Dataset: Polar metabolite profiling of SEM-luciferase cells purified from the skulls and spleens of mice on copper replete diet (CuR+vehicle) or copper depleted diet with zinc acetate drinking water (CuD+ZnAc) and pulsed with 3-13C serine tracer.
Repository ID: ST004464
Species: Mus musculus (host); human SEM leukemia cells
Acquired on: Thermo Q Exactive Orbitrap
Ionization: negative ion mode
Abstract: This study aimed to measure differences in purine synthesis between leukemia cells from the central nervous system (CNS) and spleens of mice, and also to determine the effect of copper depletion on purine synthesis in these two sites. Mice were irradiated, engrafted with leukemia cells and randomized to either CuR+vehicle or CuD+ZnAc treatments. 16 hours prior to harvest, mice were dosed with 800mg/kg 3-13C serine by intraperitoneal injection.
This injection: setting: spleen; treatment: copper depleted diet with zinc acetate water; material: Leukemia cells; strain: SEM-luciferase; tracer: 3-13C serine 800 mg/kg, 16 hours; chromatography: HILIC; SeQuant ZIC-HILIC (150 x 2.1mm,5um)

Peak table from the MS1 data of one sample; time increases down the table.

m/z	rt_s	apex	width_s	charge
283.265	380	2.4e6	67	-
457.061	380	7.0e5	21	-
593.119	380	6.8e5	13	-
299.881	380	4.8e5	57	-
116.935	380	4.0e5	28	-
391.071	380	2.8e5	9	-
347.063	380	2.3e5	7	-
394.759	380	2.0e5	10	-
72.993	381	1.3e6	81	-
170.010	381	4.3e5	82	-
437.076	381	4.0e5	9	-
154.964	381	3.8e5	20	-
130.999	381	2.7e5	43	-
293.177	382	1.8e6	66	1
242.177	382	1.4e6	54	-
212.076	382	1.0e6	63	-
114.937	382	7.2e5	46	-
83.025	382	7.0e5	112	-
151.062	382	5.4e5	16	-
458.042	382	4.9e5	20	-
125.900	382	4.3e5	20	-
131.024	382	3.5e5	39	-
278.061	382	3.5e5	22	-
202.044	382	3.3e5	40	-
281.029	382	3.0e5	22	-
366.972	382	2.8e5	9	-
237.078	382	2.7e5	27	-
212.024	382	2.6e5	6	-
170.046	382	2.4e5	8	-
278.984	382	2.1e5	10	-
199.983	383	3.2e6	70	1
458.904	383	1.3e6	39	-
305.052	383	9.9e5	47	-
378.136	383	7.0e5	12	-
207.031	383	5.4e5	28	-
139.004	383	5.3e5	25	-
298.157	383	4.4e5	48	-
257.995	383	4.3e5	17	-
820.575	383	3.9e5	44	-
432.084	383	3.8e5	10	-
216.979	383	3.0e5	39	-
198.005	383	2.3e5	17	-
417.951	383	1.8e5	8	-
141.020	384	2.4e6	15	-
123.902	384	1.8e6	31	-
312.173	384	1.5e6	69	-
157.124	384	1.2e6	65	-
197.978	384	6.4e5	55	-
115.077	384	4.4e5	73	-
415.010	384	3.9e5	29	-
478.089	384	3.5e5	25	-
223.025	384	3.4e5	28	-
398.957	384	3.1e5	23	-
167.035	384	3.0e5	15	-
395.009	384	2.6e5	13	-
503.197	384	2.3e5	21	-
187.062	384	2.2e5	8	-
392.049	384	1.8e5	9	-
205.160	385	1.1e6	61	-
474.088	385	5.9e5	18	1
143.072	385	3.8e5	52	-
127.898	385	3.0e5	37	-
287.924	385	2.2e5	12	-
170.994	387	1.3e6	13	-
257.031	387	9.8e5	18	-
523.076	387	6.1e5	20	-
292.032	387	4.2e5	44	-
223.047	387	4.1e5	33	-
584.978	387	3.4e5	23	-
139.994	387	3.1e5	25	-
122.968	387	2.5e5	8	-
459.907	387	2.5e5	17	-
154.985	387	2.3e5	21	-
409.027	387	2.0e5	10	-
235.046	388	6.5e5	21	-
575.109	388	5.9e5	14	-
84.009	388	2.7e5	7	-
395.179	388	2.6e5	16	-
118.015	388	2.5e5	10	-
131.035	390	9.7e5	18	-
435.080	390	5.0e5	38	-
505.066	390	4.7e5	18	-
136.994	390	4.5e5	7	-
394.932	390	4.0e5	29	-
244.008	390	3.7e5	17	-
237.125	390	3.3e5	62	-
248.081	390	3.3e5	20	-
205.073	390	2.9e5	7	-
277.944	390	2.3e5	7	-
217.036	391	6.5e5	39	-
291.009	391	5.9e5	16	-
229.036	391	5.7e5	22	-
198.987	391	4.8e5	72	-
251.078	391	4.3e5	58	-
425.059	391	3.2e5	17	-
154.981	391	2.4e5	16	-
191.057	391	1.9e5	10	-
106.041	392	1.4e6	8	-
132.057	392	1.1e6	10	-
100.986	392	1.1e6	59	-
109.041	392	1.1e6	8	-
107.037	392	9.5e5	9	-
331.049	392	9.3e5	24	-
257.997	392	6.1e5	13	-
171.067	392	6.0e5	10	-
272.003	392	5.5e5	8	-
242.982	392	4.6e5	43	-
269.132	392	4.5e5	65	-
121.052	392	4.2e5	10	-
145.051	392	4.0e5	44	-
171.988	392	3.8e5	22	-
159.067	392	3.8e5	16	-
230.982	392	3.7e5	18	-
428.934	392	3.6e5	8	-
183.000	392	3.5e5	52	-
233.067	392	3.4e5	40	-
184.962	392	3.4e5	16	-
427.942	392	3.2e5	18	-
292.068	392	3.1e5	13	-
175.062	392	2.8e5	13	-
154.004	392	2.7e5	15	-
189.052	392	2.5e5	39	-
183.013	393	4.7e5	59	-
143.108	393	4.5e5	59	-
451.092	393	3.4e5	33	-
108.992	393	3.2e5	59	-
142.051	393	2.0e5	20	-
419.085	393	2.0e5	12	-
249.062	395	8.5e5	48	-
391.090	395	5.0e5	25	-
219.969	395	3.8e5	45	-
342.046	395	2.8e5	15	-
375.058	395	2.7e5	6	-
243.063	395	2.2e5	24	-
325.999	396	7.1e5	14	-
228.161	396	2.4e5	22	-
422.005	396	2.4e5	12	-
151.002	396	2.0e5	10	-
228.994	397	3.5e6	31	-
382.064	397	1.0e6	24	-
100.004	397	9.2e5	83	-
148.034	397	9.1e5	83	-
172.958	397	8.7e5	7	-
221.083	397	7.7e5	54	-
331.068	397	6.3e5	29	-
165.020	397	5.6e5	74	-
194.992	397	5.3e5	42	-
459.060	397	3.1e5	18	-
251.998	397	3.0e5	13	-
179.036	397	2.0e5	8	-
313.005	397	1.8e5	10	-
297.884	398	1.9e6	58	-
151.997	398	1.1e6	25	-
361.079	398	8.1e5	28	-
96.978	398	5.6e5	58	-
111.020	398	4.5e5	53	-
313.166	398	4.4e5	67	-
163.077	398	4.2e5	51	-
136.994	398	3.3e5	12	-
129.056	398	3.1e5	33	-
304.040	398	2.9e5	21	-
405.049	398	2.6e5	12	-
308.991	398	2.5e5	17	-
625.953	398	2.4e5	10	-
187.062	398	2.2e5	18	-
167.989	398	2.1e5	22	-
129.092	398	1.9e5	8	-
169.988	398	1.5e5	9	-
287.053	399	6.9e5	10	-
383.116	399	5.7e5	18	-
171.140	399	3.5e5	37	-
199.171	400	5.2e5	65	-
131.018	400	5.2e5	38	-
152.981	402	7.7e5	42	-
386.036	402	4.4e5	36	-
578.932	402	3.5e5	18	-
379.938	402	2.1e5	8	-
359.050	403	7.5e5	10	-
125.901	403	5.5e5	14	-
389.074	403	3.9e5	18	-
287.981	403	3.2e5	13	-
201.077	403	2.2e5	12	-
335.063	403	1.9e5	9	-
137.941	404	8.9e5	70	-
85.005	404	7.8e5	66	-
379.071	404	7.0e5	13	-
404.046	404	3.9e5	29	-
247.995	404	3.6e5	23	-
236.106	404	2.5e5	9	-
377.074	404	2.5e5	20	-
295.886	405	2.5e6	58	-
135.945	405	2.2e6	55	-
433.081	405	1.1e6	12	-
395.065	405	1.1e6	10	-
76.970	405	8.9e5	58	-
173.082	405	6.9e5	16	-
403.062	405	6.0e5	31	-
327.181	405	5.7e5	46	-
201.052	405	5.1e5	16	-
390.050	405	4.9e5	23	-
